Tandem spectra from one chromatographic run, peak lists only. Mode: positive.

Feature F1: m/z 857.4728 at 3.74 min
133.0860 1
179.1222 1
215.1273 1
216.1357 1
227.0589 1
309.1864 1
336.0577 1
402.0929 1
417.1812 1
421.2180 1
443.1640 1
465.2441 1
611.2028 1
669.3635 2
767.4819 1
817.4923 1
822.3765 1
853.4515 1
853.5227 1
854.4879 1
854.5424 1
855.4406 1
855.5381 1
857.4715 100

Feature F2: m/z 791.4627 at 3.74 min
89.0611 7
125.0956 6
133.0865 16
177.1150 8
189.1162 15
197.0796 9
197.1118 6
201.1423 5
215.1278 100
259.1577 26
283.1770 5
289.0864 6
296.0805 5
303.1819 21
347.2033 10
363.1991 6
397.2371 6
414.2245 7
435.2785 8
449.2599 5
451.2281 6
451.2644 8
476.2327 5
481.2803 7
486.0812 5
491.2874 6
553.3244 6
561.2906 7
569.3312 5
595.2389 5
707.4070 5
773.4581 17
774.4370 19
787.4033 7
788.4171 9
791.4631 54

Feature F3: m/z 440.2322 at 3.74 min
97.1061 3
99.0381 3
101.0659 3
123.0374 3
133.0870 4
143.1065 3
177.1048 4
189.0398 3
215.1267 6
229.1427 4
234.0858 3
245.1375 3
251.0795 4
258.1668 3
259.1574 5
321.6541 3
332.1805 3
345.1919 3
352.0440 3
352.1751 3
354.1768 3
377.1500 3
420.2365 18
420.2903 4
420.7373 3
421.2295 4
424.2098 3
429.2031 3
431.2525 4
437.2216 11
437.2896 12
437.7232 16
437.7656 7
438.2218 8
438.2914 14
440.2319 100

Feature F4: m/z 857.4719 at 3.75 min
133.0823 1
215.1278 1
669.3762 1
836.4805 1
853.4382 1
853.5207 3
854.5233 2
855.5070 1
857.4714 100

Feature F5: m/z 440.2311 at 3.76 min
89.0584 5
100.0531 3
109.0335 3
109.1027 3
125.0939 3
145.0841 3
166.1183 3
171.1055 4
173.1247 4
177.1104 4
189.0470 5
204.1284 4
215.1288 18
216.1283 3
225.1163 3
229.0771 3
229.1438 3
258.1530 3
259.1496 5
290.2194 3
301.1618 3
303.1795 6
307.1037 4
347.2066 2
352.1692 3
352.6742 7
397.1449 3
403.2329 4
405.1939 3
420.2310 4
437.2174 8
437.2820 8
437.7247 23
438.2319 13
438.2949 13
440.2318 100

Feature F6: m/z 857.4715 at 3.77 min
215.1287 2
669.3679 1
836.5092 1
853.4314 1
853.5206 2
854.4487 1
854.5122 2
855.3896 1
855.4661 1
857.4722 100

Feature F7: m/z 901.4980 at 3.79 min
215.1292 1
713.3889 1
880.5290 1
897.5444 4
898.5488 2
899.4830 1
899.5920 1
901.4985 100

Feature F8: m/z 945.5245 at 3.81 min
89.0612 1
133.0844 1
215.1272 2
216.1341 1
259.1553 1
303.1812 1
576.2889 1
757.4128 1
758.4172 1
776.4150 1
862.9755 1
924.6025 1
941.5043 1
941.5778 3
942.5829 2
943.5168 1
943.5745 1
945.5246 100

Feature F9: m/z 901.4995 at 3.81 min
147.0767 1
215.1301 2
216.1357 1
315.0824 1
519.1826 1
713.3926 2
714.4031 1
897.4883 1
897.5596 1
899.4956 1
901.4988 100

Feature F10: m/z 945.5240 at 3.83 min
89.0583 1
133.0863 1
215.1304 2
216.1313 1
259.1590 1
304.1853 1
408.1318 1
757.4144 1
758.4411 1
941.5652 4
942.4994 1
942.5826 1
943.4835 1
943.5792 1
945.5242 100

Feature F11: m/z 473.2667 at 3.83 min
89.0590 21
123.0823 9
133.0855 27
139.0754 9
143.1041 9
149.0930 8
171.1027 8
177.1124 11
189.1104 32
197.1167 9
199.1322 18
215.1282 100
216.1291 20
259.1588 12
271.1540 9
273.1544 11
279.1481 8
303.1870 12
365.2234 10
376.2076 19
376.7176 10
387.1951 8
398.2216 21
398.2553 10
420.2443 9
442.7454 10
449.2397 21
453.2643 12
464.2614 86
464.7623 63
465.2636 12
470.2278 16
470.7363 9
471.1630 8
471.2230 13
471.2605 33

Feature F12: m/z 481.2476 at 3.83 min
89.0622 10
125.0952 4
133.0849 17
177.1149 11
189.1072 5
197.1131 4
215.1279 53
216.1302 7
229.1416 4
251.1338 3
259.1513 5
289.0897 4
303.1673 5
307.1107 4
324.1879 3
332.1915 4
333.1690 4
343.1659 4
347.2089 6
354.2025 4
374.1875 4
387.2295 3
388.2041 4
393.2123 5
396.1957 5
396.7035 5
398.2183 5
398.7229 5
461.2510 4
464.2582 28
464.7641 7
478.2822 4
479.2219 14
479.2614 15
479.2949 9
481.2477 100

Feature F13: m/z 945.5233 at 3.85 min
89.0606 1
181.0435 1
195.1324 1
215.1244 1
215.1530 1
216.1333 1
233.0830 1
245.1215 1
259.1541 1
263.0775 1
288.1011 1
301.1140 1
347.2088 1
355.1184 1
368.2104 1
393.2404 1
429.2408 1
449.2626 1
455.2307 1
457.2045 1
483.2277 1
497.2386 1
505.2378 1
533.3088 1
617.2971 1
715.2134 1
757.4146 1
853.2500 1
941.4596 1
941.5714 2
942.4908 1
942.5667 2
943.3468 1
943.4223 1
943.5074 2
945.5240 100

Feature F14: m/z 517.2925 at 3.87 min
89.0606 12
125.0588 6
125.0943 20
133.0873 18
171.1014 6
177.1095 7
189.1123 13
197.1164 15
215.1275 100
216.1362 10
241.1425 7
247.1335 6
259.1520 18
325.1474 5
347.2034 5
349.1885 6
367.1978 8
398.2195 5
406.2047 5
417.1591 5
420.2371 11
420.7383 5
432.2468 6
442.2450 12
442.7334 6
449.2364 9
464.2578 8
486.2719 14
493.2706 7
497.3008 15
508.2871 89
508.7853 31
509.2895 18
514.2504 20
514.7625 8
515.2598 16

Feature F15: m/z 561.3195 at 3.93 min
87.0435 5
89.0600 14
99.0823 5
125.0952 11
133.0868 19
177.1107 11
189.1105 5
197.1226 5
215.1290 100
216.1095 5
216.1319 10
259.1572 8
295.1727 5
301.1611 6
323.1821 5
339.1891 5
345.1835 5
393.2125 5
437.2320 5
442.2522 8
449.2361 11
464.2614 6
476.7741 8
486.7776 10
493.2615 5
508.2894 8
530.3040 6
541.3245 9
541.8228 10
549.8340 13
552.3154 65
552.8132 27
553.3170 16
558.2848 16
558.7814 18
559.2905 19

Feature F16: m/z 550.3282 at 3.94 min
89.0608 25
90.0608 8
121.0739 24
133.0854 55
134.0875 8
145.0854 7
145.0997 9
177.1123 29
178.1185 9
185.1229 8
189.1132 10
199.1322 11
209.1288 10
215.1294 100
216.1349 14
218.1382 8
221.1373 10
259.1563 17
303.1814 19
304.1884 7
309.1913 7
335.1865 9
343.1648 7
391.2299 15
435.2519 7
457.1698 8
465.2807 8
530.2918 12
530.7966 8
539.8052 8
541.3206 9
541.8229 20
547.2977 31
547.7900 14
548.2942 29
548.3821 7

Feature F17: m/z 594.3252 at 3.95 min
89.0602 6
133.0850 10
171.1052 1
177.1106 4
189.1135 3
197.1180 1
215.1276 23
216.1327 4
221.1393 1
251.0797 1
259.1551 2
265.1669 2
303.1807 3
347.2074 2
349.1848 2
365.1500 1
371.2261 1
391.2346 2
420.2345 2
435.2600 2
486.2856 2
498.2837 1
537.2975 2
552.3160 2
574.3282 9
574.8309 8
575.3256 1
583.3312 2
583.8356 4
585.3494 2
585.8591 2
591.3199 25
591.8204 16
592.3149 10
592.8074 2
594.3231 100

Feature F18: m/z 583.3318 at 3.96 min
89.0613 24
97.0996 7
101.0604 7
125.0980 10
133.0884 20
134.0897 8
171.0976 8
184.0729 10
189.1089 7
199.1357 8
215.1293 100
216.1303 12
251.1397 8
304.1782 8
305.1540 11
322.2006 7
331.1468 9
354.1847 8
393.1963 8
437.2321 10
464.2535 10
464.7640 11
481.2738 13
486.2821 8
486.7715 8
530.8048 7
553.3165 7
563.3339 17
569.2986 11
574.3262 48
574.8250 27
575.3246 8
580.2939 24
580.8079 9
581.2952 24
581.3616 22

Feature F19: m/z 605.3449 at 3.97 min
89.0611 36
95.0842 6
125.0976 11
133.0848 17
177.1125 13
189.1117 5
197.1135 6
202.1058 5
215.1274 100
216.1320 13
221.1440 7
259.1536 10
273.1478 8
303.1819 6
345.1928 7
354.1913 8
389.2215 5
443.2250 5
486.7786 5
508.2927 6
519.2581 5
520.2881 11
526.2886 5
530.2994 7
530.8026 10
531.2918 7
552.3156 7
569.3186 5
593.8596 18
596.3411 42
596.8460 24
597.3363 17
601.8187 8
602.3089 24
602.8195 15
603.3213 23

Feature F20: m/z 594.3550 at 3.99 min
89.0605 33
97.0985 10
121.0761 16
125.0955 11
133.0854 89
163.0271 9
167.0694 10
168.1032 13
177.1130 37
188.1051 12
192.1366 19
195.1018 15
199.1326 17
215.1281 100
233.0743 11
259.1569 13
263.0828 9
265.1642 13
283.1769 11
303.1738 16
335.1849 11
348.2147 9
392.1910 9
407.1989 9
409.2398 14
479.2936 11
497.2976 10
510.3165 9
575.3469 10
585.3597 12
585.8540 18
591.3337 50
591.8134 35
592.3155 35
592.3457 35
592.8038 12

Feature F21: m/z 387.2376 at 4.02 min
79.0578 13
83.0902 6
97.1040 7
107.0845 18
125.0937 14
145.1012 6
151.0709 8
155.1036 9
169.0897 7
171.1026 12
179.1074 5
185.1070 7
189.1134 27
193.1413 7
199.0951 6
204.0659 5
209.1559 5
220.1466 5
223.1805 5
227.1242 13
228.1306 5
231.1367 5
233.1159 14
235.0851 6
247.0820 5
273.0898 5
275.1323 5
309.1238 7
351.2315 7
359.2269 7
369.2251 14
370.2518 5
385.2194 16
385.2665 6
385.2938 10
387.2394 100

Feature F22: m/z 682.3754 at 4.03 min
89.0584 5
121.0706 3
133.0898 7
165.0926 4
199.1334 4
215.1235 13
216.1157 3
227.1317 3
240.1084 3
259.1544 7
303.1824 3
349.1981 6
351.2205 4
353.2304 26
369.1974 3
390.7436 3
407.7117 3
520.3273 3
520.7671 3
523.3098 3
597.3246 4
651.8845 3
653.3619 3
662.3714 11
662.8794 7
662.9390 3
663.3807 3
664.4011 3
671.3897 3
671.8783 9
678.3560 6
679.3819 26
679.5076 3
679.8915 18
680.3943 20
682.3756 100

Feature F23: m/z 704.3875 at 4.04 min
81.0670 4
130.0864 4
133.0864 4
211.1440 4
214.1490 4
215.1019 4
215.1310 8
259.1482 4
269.1215 6
321.1527 4
347.1855 5
369.2056 5
370.1933 6
375.2048 6
389.1841 6
449.2354 4
451.2248 4
475.2789 6
481.2873 5
497.2292 4
503.2908 6
543.2616 5
559.2941 4
595.6303 4
645.3853 4
672.3889 4
684.3684 6
684.8939 4
688.3177 4
693.3623 6
693.8844 4
701.3631 7
701.4080 6
701.9103 14
702.3822 14
704.3896 100

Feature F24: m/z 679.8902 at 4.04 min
87.0465 14
89.0589 32
133.0899 22
177.1078 15
179.1060 11
202.1319 11
215.1256 100
217.1128 11
221.1421 18
222.1549 11
233.1344 11
251.0678 11
259.1542 35
273.1437 18
295.1814 13
351.2162 23
353.2223 35
355.2411 12
369.1939 12
370.2001 11
378.1887 12
391.2333 11
431.2612 12
433.2618 11
499.7823 12
607.8102 14
662.8867 29
663.3867 16
669.3179 18
671.3670 25
671.8875 24
672.3836 14
677.3370 27
677.4017 34
678.3406 37
679.8994 46

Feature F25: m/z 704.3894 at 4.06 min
89.0611 10
133.0861 14
178.1150 2
212.1244 3
215.1250 19
216.1308 4
217.1086 4
259.1593 3
295.1620 4
347.1723 3
351.1530 2
379.2181 3
391.2151 3
392.2119 3
395.2046 2
408.2161 3
435.2281 3
534.2504 3
562.3174 2
589.2900 2
596.8587 2
619.3516 3
625.3480 3
669.3748 2
671.3949 4
684.3870 7
685.3646 3
693.4044 3
693.9054 5
695.4152 5
695.9252 3
696.4281 3
701.3704 15
701.9066 19
702.4061 19
704.3866 100

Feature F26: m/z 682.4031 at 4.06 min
89.0569 14
123.0461 10
133.0874 45
135.1090 15
145.1001 11
205.1161 15
209.1293 11
215.1268 100
216.1306 13
217.0815 11
225.1089 14
241.1437 14
259.1542 22
260.1459 11
335.2117 12
337.1945 11
341.1664 11
351.2127 11
353.2266 43
364.1774 10
427.1899 11
437.2299 10
465.2085 11
526.2589 12
527.2332 12
545.6066 11
552.3267 13
569.3172 14
599.3797 16
608.8340 16
673.4403 12
673.9036 22
679.3856 72
679.8740 34
680.3828 70
680.8932 24

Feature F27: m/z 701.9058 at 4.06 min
87.0446 21
89.0612 28
125.0972 23
133.0883 47
151.1143 19
152.0692 17
177.1100 36
183.0998 20
199.1320 17
215.1297 100
239.1590 17
242.1785 18
251.0893 29
277.0981 26
327.2082 18
333.2136 17
351.1848 30
353.2359 24
377.2305 22
379.2086 24
387.2100 21
401.1855 20
507.1995 21
518.2527 18
525.3234 17
605.2812 17
669.3823 24
684.3846 19
693.4088 30
694.4022 23
695.4163 29
699.3266 18
699.3866 26
699.4343 33
700.3857 18
701.8968 61

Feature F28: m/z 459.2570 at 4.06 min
88.0856 4
93.0715 4
123.0454 4
125.0577 8
133.0881 4
135.0826 4
151.1111 6
155.1120 8
161.0945 5
167.1041 4
167.1444 7
181.1211 7
189.1109 4
192.1119 4
207.0977 4
219.1089 4
228.0956 5
229.0759 4
243.1163 4
259.0858 7
265.0715 4
268.1770 5
307.2333 5
327.0844 7
335.1246 4
369.1366 5
416.2638 4
425.2409 7
439.1818 5
441.2139 5
441.2582 6
453.7307 4
456.8159 4
457.1877 7
457.2434 17
459.2577 100

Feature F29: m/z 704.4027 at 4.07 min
89.0602 88
133.0888 50
136.0764 27
175.0956 28
177.0891 26
177.1094 38
199.1390 27
215.1285 87
216.1317 27
227.1311 24
239.1549 20
259.1525 21
283.1790 23
287.1444 29
303.1790 31
361.7002 19
363.1702 19
365.1938 22
377.2063 18
377.2293 19
378.2114 20
416.2555 19
417.2299 19
427.2382 19
481.2616 18
537.2738 18
611.3502 19
613.3298 19
684.8843 21
693.3896 29
695.4172 31
700.8583 29
701.3834 66
701.8908 100
702.4065 93
702.8310 19

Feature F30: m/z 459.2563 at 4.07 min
95.0849 5
121.0636 3
123.0430 3
143.0961 3
145.1119 3
153.0526 3
155.0789 3
156.0109 4
163.1108 4
164.0949 5
167.0312 3
191.1033 4
204.0688 3
207.1413 4
217.1481 6
251.0906 4
258.1089 4
261.0926 3
277.1366 4
285.0131 4
317.1043 4
326.1282 3
329.1169 4
340.1241 3
361.2104 4
365.1900 4
373.2528 7
381.6985 3
384.2213 3
439.2238 5
439.3091 4
441.7535 3
443.3119 4
457.2360 5
457.2890 4
459.2572 100

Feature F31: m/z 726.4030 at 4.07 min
117.0902 5
133.0867 13
159.0962 5
167.1009 5
184.0733 14
209.1575 5
215.1297 34
217.1253 9
239.1474 6
259.1560 6
262.1497 6
273.0643 8
283.1534 8
296.1509 6
303.1817 6
336.1043 5
339.1819 5
349.2036 5
389.7040 6
397.2574 5
467.2328 7
487.2079 6
563.3177 5
567.2921 7
585.8832 5
586.1612 5
653.3943 6
706.3987 6
707.3665 5
708.3671 5
715.4066 7
723.4005 29
723.9210 18
724.4180 24
724.8920 8
726.4022 100

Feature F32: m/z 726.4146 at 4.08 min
89.0571 18
133.0845 46
136.0826 12
177.1108 31
184.0763 44
201.0768 15
215.1314 46
233.0662 17
243.1611 14
256.0583 12
259.1554 32
273.1821 12
395.2003 16
396.1972 12
397.2327 12
398.1762 11
409.2492 12
417.1595 17
451.2688 11
466.2447 11
467.2467 15
475.2837 12
500.2307 11
547.3604 12
672.3596 12
706.9004 12
713.3742 14
716.4000 25
719.7623 13
722.4600 11
722.8817 12
723.4164 100
723.9269 41
724.3237 22
724.4152 72
724.8734 19

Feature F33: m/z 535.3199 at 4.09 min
81.0686 7
89.0577 8
133.0845 12
155.1074 12
165.0895 6
177.0901 7
177.1110 14
189.1118 6
199.1368 14
229.1429 28
245.1335 6
263.1515 7
273.1717 9
301.1520 6
317.1989 8
330.1621 6
355.1183 7
383.1723 6
383.2267 7
418.2465 7
419.2461 16
421.2661 6
477.2453 8
477.2842 7
478.3228 6
501.3109 7
515.2942 10
517.2654 7
518.3204 6
520.4633 7
532.3011 10
532.7847 8
533.2728 38
533.3076 52
533.7768 10
535.3245 100

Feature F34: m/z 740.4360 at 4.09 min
89.0623 18
124.9987 14
133.0830 14
145.0870 15
153.0393 7
166.0649 7
178.1190 7
184.0748 100
192.1166 7
200.0158 8
215.1316 22
251.1619 9
283.1700 9
290.1444 8
291.1812 8
322.6813 9
335.2160 12
349.1524 8
369.0440 8
399.1414 11
410.2206 8
426.7078 8
434.2651 9
471.1899 21
517.2673 7
617.1569 10
704.4169 9
707.3983 7
718.9241 8
722.4217 12
723.3831 11
737.4277 56
737.9509 7
738.4137 30
738.8852 7
740.4421 86

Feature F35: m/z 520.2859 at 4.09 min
123.1238 12
133.0708 16
133.0873 23
143.1059 12
145.1010 14
173.1159 17
175.0945 15
189.1249 16
199.0804 11
199.1351 14
200.1348 13
203.1175 11
207.0973 13
215.1329 21
219.0989 15
229.1484 14
254.9292 11
293.2119 12
305.1709 15
365.6810 12
401.2019 11
401.2329 14
417.2232 12
450.2599 12
466.3504 11
476.2633 12
496.7751 11
499.2465 16
500.2912 30
501.3167 11
517.2751 43
517.3168 23
517.7762 15
518.2804 34
518.3420 14
520.2833 100

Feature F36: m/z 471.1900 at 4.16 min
99.0437 5
127.0752 6
129.0663 7
165.1241 7
191.0749 9
191.1074 5
191.1354 7
209.0542 6
209.1159 7
211.1689 6
213.1126 12
215.1283 8
217.1558 6
227.0623 5
227.1255 13
245.0730 23
245.1377 11
251.1317 5
255.1553 5
263.0817 20
264.0879 6
278.9612 6
292.1539 8
301.0980 13
302.1072 7
319.0921 6
329.1387 6
348.1638 5
399.8742 6
434.2588 5
435.2412 6
468.2316 9
468.3101 5
469.1153 5
469.2596 20
471.1936 100

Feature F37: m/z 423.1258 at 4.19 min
93.0712 25
95.0830 17
108.0461 14
112.0258 14
131.0133 14
139.0782 15
139.1141 36
156.0094 17
163.1124 19
213.0690 14
227.1639 21
235.1339 16
247.1281 13
257.1572 21
263.0763 13
268.1217 19
274.1198 17
285.0216 100
285.1282 15
286.0142 14
286.0423 29
287.0186 39
293.1954 13
314.1844 15
324.1281 17
345.7060 16
363.1886 13
387.2461 13
389.9095 14
405.1876 16
407.2702 27
411.1543 14
420.2449 22
421.1686 19
421.2484 73
423.1224 93

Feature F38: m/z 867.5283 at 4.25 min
81.0385 2
89.0597 3
133.0856 3
183.1378 2
193.0891 2
205.0508 2
223.1719 2
257.1350 2
303.1967 2
305.1860 2
306.0961 2
337.1923 2
374.1621 3
385.2070 3
387.1985 3
391.2251 2
409.2463 3
479.2595 2
511.2435 3
525.1846 3
528.2147 3
540.2391 2
546.3053 2
596.3118 3
650.3246 2
667.8346 2
717.9505 2
747.3680 3
835.6838 2
863.3635 3
863.4638 3
864.4604 3
864.4942 3
864.5530 3
865.4978 6
867.5275 100

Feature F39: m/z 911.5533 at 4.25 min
89.0611 4
211.0587 2
215.0910 2
299.1274 2
317.2073 3
321.2406 2
337.1209 2
383.1683 3
397.6883 2
405.2134 2
443.2483 2
453.1782 2
453.2616 2
471.2302 2
475.2793 2
484.2057 2
491.2603 2
493.2083 3
535.2825 3
541.2754 2
562.2391 2
578.2668 2
581.2465 3
581.2876 3
581.3311 3
589.1640 2
709.3829 2
753.4195 3
795.4804 2
907.5105 3
907.6198 2
908.4424 3
908.5688 2
909.3354 2
909.5009 4
911.5549 100

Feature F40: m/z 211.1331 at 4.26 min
81.0750 16
83.0518 12
91.0551 6
95.0483 7
96.0528 10
97.0681 9
99.0417 7
100.0834 10
110.1065 7
111.0427 7
111.0768 9
119.0886 7
129.0627 7
133.1061 8
135.1177 8
138.0614 6
142.9968 8
144.8331 9
147.1143 9
153.0670 9
154.0951 7
157.1031 7
175.1111 7
175.1505 6
187.1018 13
192.0969 10
193.1243 69
196.0756 7
198.0899 9
211.1367 100
